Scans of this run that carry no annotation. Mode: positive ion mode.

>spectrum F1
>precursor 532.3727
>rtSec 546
532.3721 = 100
166.0934 = 1
529.3968 = 1
530.4271 = 1
133.0884 = 1
529.3615 = 1
227.1323 = 1
89.0627 = 1
525.2995 = 1
144.0809 = 1
529.4968 = 1
341.3159 = 1
177.1191 = 1
171.1074 = 1
530.3745 = 1

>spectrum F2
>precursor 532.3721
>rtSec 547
532.3714 = 100
530.4255 = 1
227.1308 = 1
177.1149 = 1
529.3902 = 1
133.0889 = 1
89.0632 = 1
481.2673 = 1
529.4462 = 1
529.8520 = 1
166.0911 = 1
144.0819 = 1
245.1394 = 1

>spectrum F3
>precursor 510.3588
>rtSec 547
510.3584 = 100
386.3874 = 7
508.4547 = 5
507.4417 = 3
507.3732 = 3
508.3759 = 2
387.3900 = 2
125.0994 = 2
489.4397 = 2
355.2908 = 1
144.0803 = 1
89.0621 = 1
109.0681 = 1
97.1035 = 1
109.1038 = 1
135.0859 = 1
469.3668 = 1
481.2761 = 1
467.3615 = 1
137.1367 = 1

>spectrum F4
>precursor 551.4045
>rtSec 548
551.4045 = 100
549.3896 = 60
548.4584 = 11
549.4551 = 8
89.0633 = 7
177.1161 = 7
133.0892 = 7
166.0940 = 5
188.1080 = 5
144.0810 = 4
333.1950 = 4
543.4056 = 3
377.2208 = 3
337.1093 = 3
119.0887 = 3
481.2740 = 3
525.3051 = 3
548.3666 = 3
81.0730 = 3
175.1521 = 3
549.5174 = 3

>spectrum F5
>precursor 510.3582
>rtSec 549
510.3587 = 100
508.4605 = 7
386.3910 = 6
507.4492 = 5
507.3781 = 3
489.4361 = 2
133.0883 = 2
508.3745 = 1
109.0659 = 1
249.2228 = 1
467.3618 = 1
144.0791 = 1
355.2970 = 1
492.4280 = 1
387.3823 = 1
490.4344 = 1
481.2700 = 1

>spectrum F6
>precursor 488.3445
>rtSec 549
488.3437 = 100
165.0963 = 9
235.1360 = 5
485.4661 = 4
485.3524 = 4
486.3900 = 3
486.4419 = 3
486.3518 = 3
173.0840 = 2
308.9120 = 2

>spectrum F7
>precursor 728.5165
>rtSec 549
728.5159 = 100
725.8508 = 62
725.5153 = 54
726.1846 = 43
726.5193 = 21
726.8551 = 9
724.9874 = 5
725.9925 = 2
599.4434 = 1

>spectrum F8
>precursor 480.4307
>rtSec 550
480.4318 = 100
462.4205 = 69
463.4239 = 41
477.3683 = 13
477.4347 = 7
478.3745 = 6
478.4479 = 3
464.4247 = 2
466.4545 = 2

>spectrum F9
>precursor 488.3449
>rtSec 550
488.3450 = 100
233.1202 = 25
165.0943 = 15
235.1329 = 12
485.3697 = 7
486.3662 = 5
485.4619 = 5
240.9233 = 5
234.1220 = 4
485.3048 = 3
486.4154 = 3

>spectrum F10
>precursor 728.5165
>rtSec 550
728.5157 = 100
725.8497 = 43
725.5159 = 35
726.1841 = 30
726.5191 = 15
726.8549 = 5
724.9883 = 3
599.4432 = 1
447.3013 = 1
726.0119 = 1
389.2606 = 1
621.4311 = 1

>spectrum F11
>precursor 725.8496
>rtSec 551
725.8513 = 100
723.4072 = 9
723.5165 = 8
389.2592 = 4
447.3028 = 4
621.4278 = 4
505.3457 = 3
599.4392 = 3
117.0947 = 2
467.3236 = 2
186.1281 = 2
175.1371 = 2
679.4771 = 2
438.2966 = 2
621.3423 = 2
722.5002 = 2
409.2747 = 2
380.2558 = 2
563.3817 = 2
157.1045 = 2
331.2167 = 2
680.4749 = 1
438.8010 = 1
525.8644 = 1
593.3392 = 1

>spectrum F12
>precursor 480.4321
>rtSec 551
462.4204 = 100
480.4318 = 88
477.3655 = 76
463.4242 = 41
478.3700 = 35
464.4297 = 8
477.4255 = 5
462.3230 = 2

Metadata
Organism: Homo sapiens
Acquired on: impact
This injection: method: C18 RP-UHPLC, positive mode, Bruker Maxis Impact; material: Urine
Project: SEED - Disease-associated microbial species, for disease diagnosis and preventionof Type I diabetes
